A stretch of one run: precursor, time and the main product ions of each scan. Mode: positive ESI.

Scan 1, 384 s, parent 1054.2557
mass/charge | RA
--- | ---
99.9439 | 9.0
100.1119 | 100.0
101.1139 | 8.7
175.0307 | 9.1
309.2014 | 7.5
310.9972 | 9.9
315.3596 | 7.6
327.2343 | 9.4
349.2104 | 26.5
356.1454 | 7.6
387.2517 | 18.6
409.2332 | 39.6
409.4249 | 9.3
410.2388 | 9.0
411.2774 | 12.6
421.1527 | 9.6
424.0993 | 8.5
430.1263 | 7.8
524.0133 | 7.5
544.1255 | 7.6
567.1180 | 9.0
615.9943 | 7.6
620.1661 | 9.0
629.9222 | 10.0
634.7111 | 9.4
638.0862 | 8.2
646.0348 | 11.1
668.0132 | 38.5
669.0065 | 12.0
675.6528 | 8.2
685.1161 | 8.4
779.2454 | 8.8
781.6001 | 8.1
795.4832 | 8.8
949.1770 | 8.2
959.3403 | 7.6

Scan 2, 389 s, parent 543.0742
mass/charge | RA
--- | ---
80.0692 | 5.2
106.0688 | 5.6
107.0847 | 5.2
109.0874 | 6.7
122.0948 | 6.6
165.0567 | 5.5
192.9410 | 4.6
193.0018 | 4.7
198.1196 | 4.8
212.0967 | 5.1
214.9289 | 5.0
241.1464 | 5.2
245.0455 | 4.6
265.0331 | 4.8
278.0536 | 5.9
282.0958 | 5.1
294.8751 | 5.1
299.1164 | 5.3
300.1418 | 5.2
303.2148 | 5.1
342.9666 | 4.6
353.0871 | 4.8
389.0578 | 4.7
392.7918 | 5.1
395.1040 | 4.7
396.1795 | 5.5
398.1446 | 4.7
404.0734 | 12.5
405.1605 | 5.0
405.1981 | 4.9
408.0547 | 4.8
472.1621 | 4.8
505.0958 | 13.0
540.0943 | 5.3
541.0729 | 93.5
543.0698 | 100.0

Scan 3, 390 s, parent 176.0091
mass/charge | RA
--- | ---
89.9764 | 10.7
90.9824 | 10.0
97.8680 | 9.2
97.9940 | 9.5
98.9927 | 10.1
100.9881 | 12.5
101.0067 | 13.0
102.9533 | 8.0
107.0007 | 20.1
107.9901 | 20.8
108.9983 | 13.6
109.9820 | 8.4
116.0064 | 100.0
116.9994 | 19.9
118.0001 | 29.3
118.9451 | 8.0
119.9162 | 6.8
119.9881 | 7.4
120.9416 | 10.1
124.9666 | 14.0
125.0107 | 84.6
126.0088 | 10.9
126.0311 | 8.3
129.0078 | 7.2
134.9786 | 11.0
135.9865 | 7.8
150.9468 | 8.6
155.0086 | 10.9
155.9878 | 6.0
170.9988 | 7.7

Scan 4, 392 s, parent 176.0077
mass/charge | RA
--- | ---
97.9959 | 5.1
101.0014 | 19.4
102.9493 | 5.4
107.0011 | 23.1
107.9876 | 12.4
108.9927 | 20.5
109.9885 | 10.5
110.8510 | 4.6
110.9850 | 7.7
111.1319 | 5.6
116.0043 | 100.0
116.9653 | 5.7
117.0030 | 9.0
117.9991 | 7.0
118.9448 | 6.0
118.9906 | 6.1
119.0687 | 4.2
119.9174 | 5.3
120.0021 | 5.7
120.0992 | 4.4
122.9392 | 4.4
124.8910 | 5.6
125.0087 | 48.9
126.0074 | 12.7
127.0101 | 6.7
134.9745 | 6.1
136.9828 | 5.3
137.9267 | 4.5
138.9489 | 4.5
146.0078 | 6.2
152.9882 | 5.8
158.0804 | 7.4
159.0893 | 5.3

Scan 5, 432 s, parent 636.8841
mass/charge | RA
--- | ---
100.1113 | 51.3
128.1084 | 17.7
129.0619 | 20.3
136.1162 | 18.9
142.0853 | 22.5
182.1173 | 31.5
209.1394 | 28.3
210.1496 | 67.1
224.1655 | 100.0
225.1668 | 18.4
253.1525 | 19.4
297.1562 | 18.4
311.1739 | 21.3
438.2444 | 30.3
439.7305 | 17.4
458.7508 | 17.4
459.7703 | 29.3
461.2791 | 17.9
469.1988 | 22.8
479.1898 | 23.0
494.7906 | 17.7
495.2897 | 26.9
495.7950 | 22.0
502.2862 | 21.8
526.2662 | 18.2
549.3192 | 19.8
558.8270 | 30.5
572.3687 | 19.1
581.3190 | 38.7
581.8311 | 18.2
582.3198 | 22.5
596.8735 | 34.6
605.8667 | 44.8
606.3536 | 24.9
606.8679 | 27.9
636.8907 | 39.5

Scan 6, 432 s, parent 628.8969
mass/charge | RA
--- | ---
84.0815 | 13.5
100.1120 | 65.4
112.0745 | 12.6
121.1033 | 16.7
200.8599 | 15.8
210.1493 | 16.1
224.1689 | 14.2
311.6882 | 15.1
359.2509 | 13.7
371.7466 | 12.6
385.7239 | 12.1
410.2579 | 16.8
424.7340 | 13.7
436.7792 | 13.0
442.2828 | 13.9
445.2435 | 13.0
446.7717 | 12.8
466.7733 | 13.9
486.8208 | 15.6
508.3189 | 18.9
522.3453 | 15.4
550.8403 | 37.5
551.3438 | 44.7
559.3806 | 12.6
565.3428 | 13.3
572.8472 | 34.2
573.3547 | 31.8
573.8574 | 12.5
584.3897 | 13.3
590.9002 | 12.6
598.4093 | 12.1
607.3847 | 20.7
617.8958 | 12.5
619.8961 | 26.7
620.4059 | 17.2
628.8962 | 100.0

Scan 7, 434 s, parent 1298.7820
mass/charge | RA
--- | ---
109.1019 | 6.4
123.9441 | 5.4
191.1028 | 5.0
301.0826 | 4.8
376.2564 | 4.7
411.9870 | 6.5
473.8134 | 7.8
585.1061 | 5.0
587.8021 | 5.3
612.3443 | 5.0
632.4095 | 5.4
638.3926 | 5.4
785.9914 | 6.1
788.2111 | 5.1
872.7886 | 5.7
879.9211 | 7.0
895.6531 | 5.4
959.5806 | 6.4
1014.0936 | 4.7
1035.9364 | 4.8
1100.6688 | 12.5
1101.6666 | 6.5
1102.7023 | 6.8
1103.6940 | 6.3
1106.6842 | 5.7
1107.6998 | 4.9
1108.7181 | 6.3
1109.8905 | 6.1
1204.1052 | 5.6
1240.8214 | 100.0
1241.8224 | 68.5
1242.0541 | 8.8
1242.8223 | 30.2
1242.9874 | 5.5
1243.8322 | 8.9
1298.7836 | 29.2

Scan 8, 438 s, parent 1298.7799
mass/charge | RA
--- | ---
172.9958 | 9.6
182.1235 | 8.5
329.1662 | 8.0
431.1703 | 7.8
464.4143 | 8.0
609.4995 | 9.0
636.8718 | 7.9
637.3886 | 7.4
637.8895 | 7.9
680.6228 | 7.9
733.4307 | 12.7
776.1799 | 7.4
855.6483 | 8.8
891.2799 | 9.2
901.9589 | 7.8
917.6147 | 8.1
919.6452 | 7.8
998.5113 | 8.9
1100.6600 | 20.4
1101.6718 | 19.0
1102.6764 | 7.8
1103.9185 | 7.8
1104.6488 | 12.1
1106.6826 | 23.0
1107.6886 | 13.3
1108.6707 | 9.8
1232.1217 | 8.9
1240.8186 | 100.0
1241.8276 | 93.9
1242.0154 | 9.0
1242.8302 | 43.2
1243.0287 | 7.8
1243.8649 | 7.4
1293.7498 | 7.5
1295.7742 | 9.7
1298.7794 | 45.0

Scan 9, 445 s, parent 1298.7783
mass/charge | RA
--- | ---
213.0443 | 4.9
225.8384 | 5.3
289.1610 | 4.6
372.9895 | 5.2
378.1635 | 4.7
455.3465 | 4.7
559.3334 | 5.5
591.2917 | 4.6
690.0106 | 5.0
714.2087 | 4.7
751.2387 | 4.6
808.5611 | 4.6
870.8923 | 5.9
895.7241 | 4.7
1023.0453 | 4.5
1029.2478 | 5.3
1044.7461 | 4.5
1058.0957 | 6.0
1065.9281 | 5.1
1088.6407 | 4.7
1095.0585 | 5.3
1100.6755 | 7.5
1101.6691 | 12.2
1102.6808 | 7.6
1103.7009 | 5.3
1106.6958 | 14.4
1107.6918 | 5.8
1118.6760 | 4.6
1122.6890 | 4.6
1171.5135 | 4.7
1240.8234 | 100.0
1241.8302 | 65.1
1242.8260 | 34.8
1243.0657 | 5.5
1244.8154 | 5.4
1298.7789 | 14.5

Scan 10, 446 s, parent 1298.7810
mass/charge | RA
--- | ---
120.9809 | 5.5
132.9825 | 6.2
368.2937 | 6.1
427.0932 | 5.9
455.1770 | 6.7
614.8853 | 7.3
631.9197 | 6.4
636.8823 | 8.5
638.3625 | 5.3
643.8389 | 5.4
668.9058 | 5.9
754.7685 | 5.7
764.5377 | 6.0
788.5628 | 5.4
797.6098 | 5.9
808.3240 | 6.1
817.0969 | 6.4
821.3016 | 5.7
837.1585 | 5.6
1009.2312 | 6.9
1083.6423 | 5.3
1100.6687 | 15.3
1101.6578 | 6.8
1102.6826 | 8.1
1103.6715 | 5.5
1106.6871 | 11.9
1107.6923 | 11.3
1144.7220 | 6.2
1237.9269 | 5.8
1240.8203 | 100.0
1240.9965 | 7.7
1241.8204 | 97.3
1242.8217 | 34.1
1243.8344 | 5.6
1243.9478 | 7.7
1298.7811 | 32.7

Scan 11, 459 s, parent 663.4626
mass/charge | RA
--- | ---
107.9689 | 9.8
132.9871 | 11.7
154.9837 | 9.6
182.1180 | 10.6
189.0396 | 12.8
216.9238 | 8.9
223.1398 | 9.2
254.8158 | 9.6
266.8775 | 8.9
291.2267 | 12.1
293.2487 | 9.2
303.8865 | 13.5
316.1931 | 9.6
318.7899 | 10.3
327.0989 | 10.6
329.2309 | 9.2
343.0693 | 9.2
358.8553 | 10.6
360.0576 | 9.4
370.9804 | 9.2
381.1713 | 11.3
393.3748 | 12.2
440.8081 | 8.7
486.6644 | 9.4
489.2245 | 9.9
496.8077 | 9.6
514.9919 | 9.2
561.8185 | 12.9
564.8193 | 11.5
576.3678 | 9.4
631.9053 | 10.6
632.4095 | 13.3
632.9208 | 10.5
636.3697 | 9.6
661.8444 | 10.5
663.4655 | 100.0

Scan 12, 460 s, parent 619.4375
mass/charge | RA
--- | ---
125.9892 | 13.2
127.9935 | 6.6
156.1375 | 5.7
168.0008 | 9.0
186.9648 | 10.0
225.1735 | 6.4
229.9858 | 8.9
245.9311 | 7.5
246.9263 | 5.7
248.9751 | 6.4
269.9417 | 7.0
290.9230 | 5.9
291.9398 | 7.4
292.9252 | 12.9
311.9477 | 5.7
329.9558 | 12.4
331.9548 | 21.6
349.9610 | 8.2
350.9605 | 5.8
351.9586 | 7.4
352.9435 | 7.3
373.9700 | 6.9
393.9741 | 22.5
411.9729 | 6.4
413.9796 | 18.6
415.9709 | 23.1
416.9604 | 8.7
455.9865 | 25.1
475.9918 | 30.9
476.9923 | 7.5
477.9892 | 39.7
478.9850 | 5.9
540.0056 | 100.0
558.0125 | 36.6
602.0258 | 6.2
619.4358 | 65.2

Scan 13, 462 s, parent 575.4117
mass/charge | RA
--- | ---
139.0143 | 6.4
174.0274 | 6.2
178.9793 | 4.5
185.0782 | 4.5
189.0123 | 5.8
199.0971 | 9.1
213.0993 | 4.6
216.9677 | 5.4
223.9660 | 5.4
226.9569 | 4.6
245.0763 | 5.1
274.9098 | 5.3
279.2280 | 6.6
312.8860 | 5.8
315.2287 | 4.9
315.8220 | 5.0
323.1666 | 5.5
326.7250 | 4.5
329.1694 | 5.7
329.2055 | 6.1
333.2686 | 4.7
352.8401 | 5.4
354.8707 | 6.4
362.8316 | 4.5
365.9775 | 4.8
368.8621 | 6.3
393.1736 | 5.5
410.7491 | 5.1
415.1483 | 6.4
419.9620 | 4.9
427.1257 | 4.8
441.9983 | 4.9
461.1337 | 5.4
499.3186 | 6.5
555.6579 | 6.6
575.4102 | 100.0

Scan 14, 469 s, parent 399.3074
mass/charge | RA
--- | ---
91.0545 | 5.8
109.0687 | 5.1
114.0914 | 4.9
115.9631 | 7.7
116.9696 | 6.4
132.9528 | 4.8
133.9702 | 4.6
134.9574 | 5.2
148.1148 | 5.4
165.0082 | 5.4
168.9616 | 5.3
173.0306 | 5.0
173.9096 | 5.0
187.0308 | 4.6
245.9382 | 7.8
246.9220 | 5.1
256.1187 | 4.5
269.0450 | 5.0
271.1032 | 4.5
281.1207 | 4.5
283.1409 | 4.5
297.1098 | 5.8
299.1374 | 13.0
313.2592 | 4.9
317.1600 | 4.8
326.9950 | 5.1
329.2384 | 10.1
335.1370 | 4.7
336.1772 | 4.5
359.1410 | 4.5
361.1471 | 10.5
366.9789 | 4.8
377.1898 | 5.2
379.1590 | 6.2
397.2486 | 5.6
399.3066 | 100.0

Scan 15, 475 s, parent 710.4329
mass/charge | RA
--- | ---
326.0954 | 100.0
327.0976 | 27.6
328.0936 | 13.0

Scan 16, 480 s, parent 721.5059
mass/charge | RA
--- | ---
90.9767 | 3.8
132.9894 | 4.7
135.0030 | 4.0
149.1302 | 3.4
176.1558 | 3.8
177.1120 | 3.9
206.9345 | 3.1
226.9541 | 3.6
254.0485 | 3.7
276.9276 | 3.2
295.1720 | 3.3
312.0815 | 3.1
313.1782 | 3.1
326.0951 | 100.0
326.1494 | 4.4
327.0959 | 14.7
328.0970 | 8.1
345.1853 | 4.0
356.6934 | 3.1
367.9314 | 4.0
373.2313 | 6.8
441.1089 | 3.4
455.7880 | 4.4
458.7466 | 3.2
485.1441 | 4.9
512.2260 | 3.2
538.8889 | 3.1
568.2406 | 4.9
583.2707 | 4.2
603.3409 | 3.1
607.1361 | 4.0
644.0115 | 4.3
667.3591 | 3.4
678.0579 | 3.2
687.5014 | 3.2
721.5120 | 10.1

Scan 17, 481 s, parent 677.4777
mass/charge | RA
--- | ---
82.9443 | 13.3
133.9954 | 6.2
162.9111 | 10.5
200.8627 | 7.0
203.2618 | 7.1
217.9323 | 7.1
246.0703 | 6.6
263.1688 | 7.6
264.9164 | 6.2
280.9055 | 7.1
287.0285 | 6.4
302.7994 | 7.8
339.1885 | 6.4
341.1721 | 6.2
344.0422 | 8.5
353.2550 | 7.3
359.0587 | 7.7
362.8242 | 8.1
373.1969 | 6.3
377.1861 | 7.4
393.2382 | 9.2
430.1716 | 7.4
435.0835 | 7.8
436.2415 | 7.0
470.1423 | 6.7
483.2280 | 8.7
501.1864 | 7.0
517.8109 | 7.3
547.1391 | 6.9
574.0889 | 7.4
586.6987 | 6.6
605.0070 | 6.3
627.3701 | 8.7
636.9567 | 7.7
675.1516 | 6.4
677.4790 | 100.0

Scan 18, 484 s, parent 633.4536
mass/charge | RA
--- | ---
112.0767 | 5.6
120.9940 | 6.0
158.9651 | 7.5
183.1201 | 6.3
184.8863 | 7.3
205.9376 | 7.1
218.9695 | 6.1
226.9530 | 8.0
254.9809 | 7.0
257.8171 | 7.0
273.0574 | 8.1
296.9164 | 5.5
300.8826 | 7.8
301.2014 | 7.1
302.2323 | 5.3
321.2435 | 9.1
323.2204 | 6.3
330.9321 | 5.1
351.2849 | 7.0
353.2326 | 6.1
355.3767 | 5.8
360.1973 | 6.3
362.9568 | 5.2
377.3252 | 7.1
402.2524 | 5.2
416.0524 | 5.2
431.1288 | 8.7
435.2249 | 5.6
437.1389 | 5.8
458.1294 | 5.8
480.0258 | 6.3
483.3504 | 5.2
497.0561 | 5.5
499.3279 | 5.7
505.2267 | 7.2
633.4514 | 100.0

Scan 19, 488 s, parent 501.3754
mass/charge | RA
--- | ---
90.9747 | 2.6
100.1109 | 3.1
132.9871 | 2.0
135.0076 | 2.4
140.0641 | 2.5
158.9766 | 2.5
161.0182 | 2.0
168.1434 | 2.1
175.0360 | 2.2
184.8918 | 2.2
192.9437 | 2.2
223.0912 | 1.9
223.8889 | 2.0
230.9940 | 2.0
246.9349 | 1.9
277.8149 | 2.0
281.1916 | 2.8
287.0252 | 2.3
289.8511 | 2.4
298.8962 | 2.0
303.1836 | 4.7
304.1119 | 2.8
307.0762 | 1.9
335.1441 | 2.3
337.1779 | 2.1
375.1543 | 1.9
399.2201 | 2.7
400.8423 | 2.5
407.7774 | 2.0
408.9424 | 2.0
410.1735 | 2.1
424.1690 | 2.0
449.8276 | 2.4
470.0993 | 2.7
485.0915 | 2.5
501.3755 | 100.0

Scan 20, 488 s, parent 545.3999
mass/charge | RA
--- | ---
97.1006 | 7.0
120.9896 | 10.2
122.0957 | 9.6
164.9279 | 7.0
176.9877 | 7.9
184.8891 | 8.7
196.1518 | 9.9
197.2335 | 8.7
202.0139 | 7.7
214.1048 | 8.2
216.9181 | 7.6
217.9264 | 7.9
228.9651 | 7.0
229.0102 | 9.9
230.9880 | 10.0
250.0781 | 9.0
273.1987 | 8.5
275.8964 | 8.3
286.8333 | 7.0
308.3002 | 9.9
309.1700 | 11.4
316.1509 | 7.9
325.1497 | 10.0
328.1030 | 8.5
329.2346 | 7.6
345.2306 | 8.0
365.1074 | 9.7
369.1411 | 7.3
381.9306 | 7.7
446.2174 | 7.4
453.2366 | 7.4
457.2746 | 7.0
524.2136 | 7.4
530.4082 | 7.7
543.3699 | 14.5
545.3994 | 100.0

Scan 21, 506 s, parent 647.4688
mass/charge | RA
--- | ---
98.9863 | 13.7
100.1120 | 9.7
132.9894 | 11.2
175.0623 | 9.7
184.8932 | 11.4
185.8879 | 8.7
221.0040 | 9.9
224.8835 | 9.7
235.0239 | 10.6
252.1952 | 10.1
257.0804 | 9.7
266.8615 | 8.5
272.1680 | 10.4
273.1068 | 9.9
298.8035 | 11.4
304.9793 | 8.7
312.7773 | 8.7
312.8371 | 10.1
314.7775 | 9.9
319.2159 | 10.1
321.2792 | 10.3
328.1679 | 10.8
357.8019 | 11.6
361.9691 | 9.3
365.1379 | 9.5
378.2797 | 11.4
400.2058 | 11.2
403.9728 | 10.1
409.2540 | 11.4
414.7560 | 8.7
447.2763 | 12.0
448.1975 | 8.9
607.2684 | 9.5
644.0114 | 14.3
645.4642 | 10.1
647.4662 | 100.0

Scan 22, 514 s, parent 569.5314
mass/charge | RA
--- | ---
90.9768 | 14.0
91.0204 | 7.9
94.8686 | 9.4
99.0629 | 24.7
101.0460 | 8.2
111.1151 | 8.8
113.0766 | 8.7
117.0480 | 9.7
117.0706 | 12.1
118.0729 | 14.3
127.0948 | 6.9
131.0844 | 12.7
135.0816 | 12.1
139.0755 | 7.5
159.0838 | 8.3
161.0889 | 9.2
181.0921 | 8.3
182.0887 | 7.8
184.8909 | 24.0
210.0894 | 7.3
224.8866 | 7.5
242.8504 | 6.9
257.2271 | 9.5
270.9036 | 7.4
287.0658 | 7.7
309.8626 | 8.2
313.2973 | 7.4
316.2006 | 7.7
317.2506 | 14.3
319.2521 | 8.8
332.3008 | 7.7
399.9276 | 11.2
455.0501 | 7.9
552.5335 | 9.2
553.5206 | 7.9
569.5300 | 100.0

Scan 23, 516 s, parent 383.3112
mass/charge | RA
--- | ---
117.0663 | 6.7
129.0439 | 6.2
132.9940 | 9.1
150.1345 | 7.4
153.0226 | 6.3
156.8904 | 7.4
161.1293 | 5.3
162.9031 | 5.7
168.0429 | 4.1
170.9078 | 4.1
171.9959 | 6.5
178.0154 | 6.9
184.8954 | 6.5
190.9250 | 4.1
202.8512 | 4.6
207.8937 | 6.2
226.0686 | 6.7
227.0381 | 5.8
231.9983 | 5.8
236.9785 | 11.3
239.1255 | 5.8
248.9226 | 4.4
259.9379 | 7.3
267.1181 | 4.9
284.7833 | 4.9
289.1849 | 5.5
304.1363 | 6.1
304.8127 | 6.5
305.2363 | 7.7
315.2327 | 4.4
326.7973 | 7.9
342.9923 | 7.0
381.2512 | 5.7
381.3427 | 4.7
383.3108 | 100.0

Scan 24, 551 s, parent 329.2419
mass/charge | RA
--- | ---
108.0537 | 34.1
119.0622 | 33.5
120.0828 | 35.3
130.0281 | 41.2
142.9991 | 42.4
148.0857 | 54.7
149.0210 | 38.2
150.0937 | 100.0
152.0944 | 33.5
171.0871 | 35.9
180.0342 | 40.6
180.0529 | 37.6
215.1241 | 34.7
218.8762 | 37.1
219.1196 | 35.3
249.1610 | 35.9
253.1210 | 33.5
255.1167 | 80.0
256.1282 | 34.1
257.2654 | 43.5
265.0840 | 37.6
269.1248 | 78.2
271.1392 | 34.1
280.1063 | 80.6
281.1185 | 46.5
282.0745 | 39.4
294.1313 | 34.7
297.0638 | 34.7
297.1461 | 35.9
299.0716 | 37.1
312.0720 | 51.8
313.0827 | 37.6
326.1040 | 33.5
327.2035 | 35.3
327.3462 | 93.5
329.2397 | 78.2

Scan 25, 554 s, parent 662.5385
mass/charge | RA
--- | ---
95.0875 | 13.5
109.1042 | 16.0
113.1336 | 20.5
123.1188 | 10.6
133.0835 | 12.7
152.9980 | 12.7
177.1068 | 13.7
183.1747 | 36.3
184.8947 | 12.9
186.8813 | 11.4
191.1091 | 12.0
202.1525 | 11.4
209.0360 | 11.2
246.0766 | 11.8
322.7811 | 10.8
329.0400 | 12.2
330.2467 | 11.4
334.3127 | 11.2
337.1087 | 12.2
344.0609 | 14.1
353.2290 | 12.5
356.0818 | 11.2
367.2035 | 12.7
436.3248 | 10.8
439.3798 | 40.1
439.4538 | 14.1
440.3783 | 35.1
441.3867 | 14.3
461.3625 | 50.0
462.3640 | 34.9
463.4253 | 12.2
490.8796 | 14.1
639.4028 | 11.8
644.3633 | 11.2
660.4724 | 14.5
662.5373 | 100.0

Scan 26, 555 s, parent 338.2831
mass/charge | RA
--- | ---
97.0673 | 6.3
108.0785 | 6.6
121.0771 | 4.4
121.1056 | 6.5
134.0959 | 50.2
135.0969 | 5.0
139.1153 | 4.0
159.0967 | 4.0
170.1056 | 5.1
170.9649 | 5.1
180.9583 | 4.4
191.0431 | 4.5
212.1980 | 4.0
223.1340 | 3.9
234.1378 | 4.7
236.8835 | 5.2
237.1161 | 6.6
248.8881 | 4.7
251.1982 | 4.6
256.2616 | 23.4
257.2748 | 4.5
261.0030 | 4.4
266.1883 | 9.1
267.1954 | 17.5
268.1934 | 4.6
268.8773 | 4.5
278.1331 | 4.9
281.2116 | 3.9
292.1673 | 5.6
294.7965 | 5.2
296.1471 | 5.2
297.2625 | 4.4
299.0991 | 4.1
302.0320 | 5.0
325.0494 | 5.9
338.2831 | 100.0

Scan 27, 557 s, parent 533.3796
mass/charge | RA
--- | ---
66.0336 | 7.9
148.9214 | 11.0
149.1350 | 6.9
151.0053 | 7.3
152.0110 | 7.9
173.1108 | 7.8
184.8845 | 17.9
187.0214 | 8.3
195.0992 | 35.6
218.8195 | 8.2
237.0824 | 7.0
237.1436 | 8.6
238.2133 | 8.2
251.1292 | 8.9
252.1296 | 7.8
262.9947 | 7.8
275.1276 | 7.3
275.8238 | 8.1
285.9417 | 9.2
296.1359 | 7.6
325.8132 | 7.2
336.8102 | 8.3
339.2897 | 24.4
340.3062 | 6.9
356.2054 | 6.9
371.7812 | 7.2
373.2930 | 7.3
378.7902 | 8.9
383.8522 | 9.8
408.7856 | 7.0
443.3401 | 8.8
446.8979 | 7.2
447.7850 | 7.8
490.3575 | 15.2
531.3824 | 11.9
533.3797 | 100.0

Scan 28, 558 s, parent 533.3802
mass/charge | RA
--- | ---
83.0856 | 9.4
107.0867 | 12.3
113.0913 | 9.7
131.9689 | 11.6
142.9301 | 9.7
151.0102 | 8.9
155.0877 | 7.6
169.0416 | 7.5
184.8782 | 9.0
190.1565 | 9.4
191.8875 | 10.2
195.0991 | 23.8
246.9192 | 7.3
249.1044 | 7.6
269.8378 | 8.3
279.0522 | 9.9
281.9655 | 7.1
304.9792 | 7.1
307.2992 | 10.9
328.1534 | 12.3
329.2490 | 8.7
339.2901 | 19.6
341.2089 | 9.9
346.7799 | 9.4
357.1590 | 8.5
362.3397 | 7.3
368.7134 | 7.3
404.2724 | 8.9
407.0310 | 9.2
415.2742 | 9.7
427.2986 | 7.3
453.3296 | 7.5
523.1945 | 8.2
531.1501 | 8.3
531.3425 | 8.3
533.3806 | 100.0

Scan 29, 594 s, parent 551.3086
mass/charge | RA
--- | ---
80.9468 | 100.0
82.9462 | 37.7
107.0867 | 54.1
127.1136 | 34.6
136.1163 | 30.8
147.9987 | 29.6
162.9919 | 33.4
184.8880 | 54.1
188.1525 | 38.4
213.0387 | 30.2
223.1340 | 34.6
224.0972 | 28.9
229.0946 | 40.3
253.1053 | 47.8
256.0933 | 32.7
259.1308 | 40.3
295.2473 | 47.8
298.3450 | 38.4
302.8342 | 37.1
315.1938 | 33.4
327.2515 | 42.1
345.2197 | 38.4
349.2354 | 32.1
351.2591 | 35.9
354.8712 | 31.5
380.9950 | 30.8
381.3133 | 37.1
382.0823 | 28.9
382.3271 | 27.7
457.3938 | 32.1
485.2099 | 31.5
490.4261 | 31.5
493.3512 | 51.6
494.3625 | 55.4
509.7590 | 33.4
549.2577 | 32.7

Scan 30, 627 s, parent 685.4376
mass/charge | RA
--- | ---
97.1007 | 7.1
124.0860 | 7.6
132.9873 | 6.2
133.0813 | 6.1
155.1474 | 6.9
158.9640 | 6.1
177.1010 | 11.4
182.8729 | 7.4
183.2118 | 6.5
199.8894 | 6.9
208.9126 | 6.1
216.9740 | 8.8
218.9639 | 5.8
233.0261 | 9.4
249.9684 | 6.1
255.0987 | 6.9
291.0067 | 9.5
301.1451 | 5.6
329.2422 | 6.9
329.2675 | 6.8
331.1858 | 7.6
405.2368 | 12.1
440.1997 | 7.5
469.3715 | 6.6
471.4888 | 5.9
487.0644 | 5.8
506.6627 | 6.9
547.4346 | 6.8
550.7916 | 7.5
553.3391 | 9.2
563.4274 | 5.8
608.4067 | 5.8
625.3262 | 6.9
660.7617 | 7.1
682.6268 | 6.5
685.4331 | 100.0

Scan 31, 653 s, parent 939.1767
mass/charge | RA
--- | ---
81.0731 | 20.1
115.1095 | 29.6
117.0917 | 29.9
145.1181 | 15.5
173.1538 | 100.0
174.1572 | 25.5
175.1336 | 25.2
185.1353 | 41.4
186.1250 | 28.9
214.1567 | 35.0
231.1955 | 30.8
243.1732 | 40.7
255.1582 | 24.3
272.1962 | 22.7
285.8557 | 14.8
285.8817 | 22.9
289.2325 | 27.3
301.2198 | 22.9
301.7181 | 15.1
305.2192 | 16.2
312.7038 | 15.1
327.7614 | 15.5
343.9063 | 16.2
389.2485 | 15.7
403.2783 | 16.4
429.2798 | 18.1
434.9684 | 19.0
487.3293 | 16.9
512.3298 | 16.7
546.7820 | 15.1
640.4394 | 22.7
809.6620 | 19.2
811.6858 | 17.4
835.5816 | 16.0
858.3612 | 15.5
893.6228 | 16.2

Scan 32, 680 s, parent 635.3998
mass/charge | RA
--- | ---
80.9478 | 26.9
155.1435 | 13.8
155.1645 | 6.5
225.0474 | 5.3
329.2526 | 5.6
383.3163 | 29.1
384.3142 | 16.0
405.1842 | 7.2
405.2997 | 6.8
406.2982 | 15.6
408.1548 | 5.5
413.0208 | 6.1
428.1784 | 5.0
460.2508 | 5.5
577.4446 | 100.0
578.4425 | 42.5
579.4483 | 8.3
587.4117 | 6.4
587.4984 | 5.7
633.4046 | 5.3
633.4515 | 7.3
633.5197 | 4.8
633.6707 | 5.0

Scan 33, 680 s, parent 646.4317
mass/charge | RA
--- | ---
67.9454 | 7.5
90.9995 | 5.0
155.1426 | 54.6
156.1491 | 8.5
213.1372 | 6.4
247.9887 | 4.4
287.0723 | 6.7
309.2780 | 9.5
347.2169 | 4.8
349.2684 | 4.3
354.8672 | 4.4
355.8228 | 5.4
383.2409 | 5.2
383.3146 | 53.9
384.3193 | 19.6
385.3240 | 14.6
405.2975 | 26.1
405.3563 | 8.5
406.2993 | 14.4
407.3123 | 5.4
408.6972 | 5.8
415.7808 | 6.3
433.0627 | 6.1
476.0835 | 7.7
529.5112 | 7.8
567.7667 | 6.7
577.1796 | 7.2
577.4431 | 100.0
577.5059 | 12.2
577.5570 | 5.6
577.6191 | 6.9
578.4482 | 50.3
578.5397 | 5.4
579.4433 | 13.5
643.4151 | 6.3
644.6310 | 5.2

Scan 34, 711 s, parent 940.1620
mass/charge | RA
--- | ---
82.0758 | 22.5
115.1125 | 18.6
117.0910 | 26.1
117.1201 | 18.3
118.1097 | 20.6
157.1096 | 21.4
159.1470 | 21.1
173.1532 | 100.0
174.1478 | 23.9
185.1398 | 58.6
186.1222 | 50.5
204.1587 | 24.4
214.1529 | 56.1
231.1966 | 30.6
232.1801 | 20.8
233.1730 | 49.4
243.1784 | 20.6
244.1689 | 30.6
247.8368 | 21.4
249.2100 | 33.3
255.1515 | 31.4
272.7020 | 23.3
301.7179 | 34.2
311.2197 | 24.4
347.2822 | 22.8
350.7118 | 24.4
359.2748 | 18.6
405.3167 | 25.6
407.2518 | 17.8
429.2878 | 27.8
457.8065 | 18.6
473.3163 | 20.3
487.3216 | 36.9
493.3583 | 19.4
603.4049 | 18.6
780.1010 | 19.7

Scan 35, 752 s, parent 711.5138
mass/charge | RA
--- | ---
90.9789 | 5.6
125.9689 | 3.2
247.2606 | 3.2
311.3033 | 3.8
326.0977 | 5.5
327.2224 | 7.4
388.7295 | 3.4
401.2663 | 3.6
402.2776 | 3.5
643.0763 | 5.3
643.5306 | 100.0
643.6481 | 3.1
643.8061 | 4.0
644.5312 | 64.6
645.5360 | 18.4
646.5447 | 7.4
648.2013 | 3.3
709.4218 | 3.8

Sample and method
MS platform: maXis
Study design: A mixture of 137 standards at equimolar concentration was serially diluted 1:10 from 10 uM to 100 pM to build a calibration curve. Each sample was injected three times in positive mode, with blanks and solvent washes between runs.
This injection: method: maXis, positive mode; run type: standard; dose: 5uM; material: 137 standards mixture
Data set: 137 Standards maXis No Background Positive
